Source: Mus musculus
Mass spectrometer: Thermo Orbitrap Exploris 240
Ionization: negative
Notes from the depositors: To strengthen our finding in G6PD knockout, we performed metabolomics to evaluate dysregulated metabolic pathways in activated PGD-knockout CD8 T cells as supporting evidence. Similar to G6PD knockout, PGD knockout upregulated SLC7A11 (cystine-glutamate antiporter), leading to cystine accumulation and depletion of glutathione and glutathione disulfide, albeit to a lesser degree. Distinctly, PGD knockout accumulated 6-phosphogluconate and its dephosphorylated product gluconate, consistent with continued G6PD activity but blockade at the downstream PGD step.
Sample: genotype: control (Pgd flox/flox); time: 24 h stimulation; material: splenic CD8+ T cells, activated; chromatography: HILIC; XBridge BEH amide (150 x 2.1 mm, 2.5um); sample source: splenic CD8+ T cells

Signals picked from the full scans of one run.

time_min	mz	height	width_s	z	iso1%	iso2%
6.93	516.991	8.3e4	17	-	-	-
6.93	597.495	8.0e4	18	-	-	-
6.93	438.484	7.9e4	18	-	-	-
6.93	496.993	7.1e4	13	1	25	-
6.93	598.493	6.7e4	14	1	52	-
6.93	307.974	6.4e4	24	-	-	-
6.93	543.492	5.9e4	18	-	-	-
6.93	544.491	5.2e4	13	-	-	-
6.93	249.978	5.1e4	15	-	-	-
6.93	501.653	4.9e4	12	-	-	-
6.93	569.995	4.6e4	17	-	-	-
6.93	622.998	4.4e4	15	-	-	-
6.93	426.321	4.2e4	12	-	-	-
6.93	480.655	4.0e4	13	-	-	-
6.93	571.991	3.7e4	21	-	-	-
6.95	246.983	7.0e5	28	-	-	-
6.95	356.982	6.3e5	21	-	-	-
6.95	110.917	4.1e5	22	-	-	-
6.95	460.992	4.0e5	26	1	39	-
6.95	358.978	2.5e5	20	-	-	-
6.95	252.974	2.2e5	30	-	-	-
6.95	332.479	2.1e5	20	-	-	-
6.95	408.986	1.4e5	17	-	-	-
6.95	352.987	1.4e5	22	-	-	-
6.95	499.656	1.3e5	12	-	-	-
6.95	434.490	8.6e4	18	-	-	-
6.95	227.691	8.4e4	22	-	-	-
6.95	229.956	7.6e4	21	-	-	-
6.95	840.004	7.6e4	18	1	37	-
6.95	380.488	7.5e4	16	-	-	-
6.95	385.480	7.4e4	16	-	-	-
6.95	836.675	7.0e4	12	1	32	101
6.95	595.498	6.7e4	17	-	-	-
6.95	428.319	5.9e4	10	-	-	-
6.95	360.975	5.1e4	23	-	-	-
6.95	481.321	4.9e4	20	-	-	-
6.95	834.013	3.8e4	17	-	-	-
6.95	412.980	3.5e4	16	-	-	-
6.96	199.970	5.8e5	24	-	-	-
6.96	91.967	5.4e5	7	-	-	-
6.96	464.986	4.3e5	26	1	18	42
6.96	299.986	4.2e5	26	-	-	-
6.96	305.977	3.1e5	22	-	-	-
6.96	411.982	2.1e5	21	-	-	-
6.96	276.480	1.3e5	23	-	-	-
6.96	498.324	1.3e5	14	-	-	-
6.96	410.983	1.3e5	21	-	-	-
6.96	146.028	1.3e5	11	-	-	-
6.96	491.487	9.6e4	22	-	-	-
6.96	190.054	9.3e4	8	-	-	-
6.96	513.995	8.1e4	15	-	-	-
6.96	405.991	7.3e4	24	-	-	-
6.96	176.039	6.0e4	11	-	-	-
6.96	492.486	6.0e4	23	-	-	-
6.96	196.973	5.3e4	18	-	-	-
6.96	406.990	4.7e4	13	-	-	-
6.96	278.477	4.1e4	20	-	-	-
6.96	329.981	3.9e4	17	-	-	-
6.96	840.670	3.5e4	12	3	79	-
6.96	834.678	3.5e4	12	3	110	-
6.98	127.944	7.2e5	27	-	-	-
6.98	462.989	6.0e5	26	-	-	-
6.98	331.480	4.9e5	17	-	-	-
6.98	178.950	4.5e5	37	-	-	-
6.98	409.985	3.8e5	22	-	-	-
6.98	180.947	2.2e5	33	-	-	-
6.98	300.984	1.7e5	20	-	-	-
6.98	498.990	1.5e5	12	1	13	47
6.98	490.489	1.4e5	21	-	-	-
6.98	436.487	1.4e5	21	-	-	-
6.98	384.482	1.4e5	17	-	-	-
6.98	231.953	1.3e5	33	-	-	-
6.98	437.485	1.1e5	21	-	-	-
6.98	694.667	1.0e5	11	1	14	52
6.98	202.079	9.4e4	39	1	13	-
6.98	274.483	8.9e4	22	-	-	-
6.98	233.950	8.4e4	34	-	-	-
6.98	227.693	7.3e4	12	-	-	-
6.98	129.940	6.7e4	18	-	-	-
6.98	333.477	6.6e4	18	-	-	-
6.98	519.987	5.7e4	23	1	29	32
6.98	518.988	4.8e4	18	-	-	-
6.98	254.971	4.7e4	16	-	-	-
6.98	624.995	4.2e4	18	-	-	-
6.98	194.976	4.0e4	26	-	-	-
6.98	439.482	3.9e4	21	-	-	-
6.98	692.671	3.7e4	14	-	-	-
6.98	481.987	3.7e4	13	-	-	-
6.98	201.967	3.5e4	29	-	-	-
6.98	567.997	3.5e4	11	-	-	-
7.00	176.953	3.3e5	37	-	-	-
7.00	407.988	3.2e5	23	-	-	-
7.00	302.981	3.1e5	24	-	-	-
7.00	357.980	2.6e5	21	-	-	-
7.00	166.018	1.7e5	10	-	-	-
7.00	515.993	1.5e5	22	-	-	-
7.00	838.007	1.3e5	24	1	51	-
7.00	435.488	1.3e5	22	-	-	-
7.00	497.659	1.1e5	12	1	19	-
7.00	695.999	9.1e4	13	-	-	-
